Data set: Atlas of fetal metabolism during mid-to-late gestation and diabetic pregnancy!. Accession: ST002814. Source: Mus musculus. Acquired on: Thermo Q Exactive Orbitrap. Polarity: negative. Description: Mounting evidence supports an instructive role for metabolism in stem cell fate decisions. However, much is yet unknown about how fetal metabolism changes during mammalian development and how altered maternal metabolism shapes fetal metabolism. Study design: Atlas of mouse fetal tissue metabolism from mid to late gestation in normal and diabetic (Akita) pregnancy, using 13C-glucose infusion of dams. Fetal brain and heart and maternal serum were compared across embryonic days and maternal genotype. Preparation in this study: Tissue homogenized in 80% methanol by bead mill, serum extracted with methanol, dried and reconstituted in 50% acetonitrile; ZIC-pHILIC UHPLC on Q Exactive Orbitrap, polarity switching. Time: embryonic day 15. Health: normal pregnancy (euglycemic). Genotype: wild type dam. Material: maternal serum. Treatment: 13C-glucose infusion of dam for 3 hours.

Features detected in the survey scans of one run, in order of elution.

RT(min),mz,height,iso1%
2.53,99.0071,1.2e5,-
2.53,98.9542,1.0e5,-
2.53,429.2603,7.1e4,-
2.53,182.9960,4.7e4,-
2.53,407.3736,4.6e4,-
2.53,277.1073,4.2e4,-
2.53,185.0439,3.2e4,-
2.53,321.1456,3.0e4,-
2.58,176.0371,5.0e5,-
2.58,188.0701,2.2e5,-
2.58,146.0265,1.2e5,-
2.58,491.2604,9.8e4,-
2.58,361.0445,9.7e4,-
2.58,179.0367,4.1e4,-
2.58,135.0621,3.7e4,-
2.58,174.0216,3.3e4,-
2.58,117.0404,3.2e4,-
2.63,242.9816,2.0e5,-
2.63,184.9321,5.4e4,-
2.63,134.0456,4.3e4,-
2.63,275.0946,3.6e4,-
2.63,182.9283,3.4e4,-
2.68,144.0108,8.0e4,-
2.68,126.0373,6.7e4,-
2.68,246.1336,6.0e4,-
2.68,173.0439,5.7e4,-
2.68,184.9510,3.6e4,-
2.68,160.9897,2.4e4,-
2.73,188.0914,2.3e5,-
2.73,231.0762,2.3e5,15
2.73,144.0649,1.9e5,-
2.73,191.0810,8.6e4,-
2.73,131.0333,7.6e4,-
2.73,186.0755,6.3e4,-
2.73,100.0210,6.3e4,-
2.73,138.0544,4.4e4,-
2.73,161.0805,3.9e4,-
2.73,348.1284,3.1e4,-
2.73,351.2162,3.0e4,-
2.73,200.0915,2.8e4,-
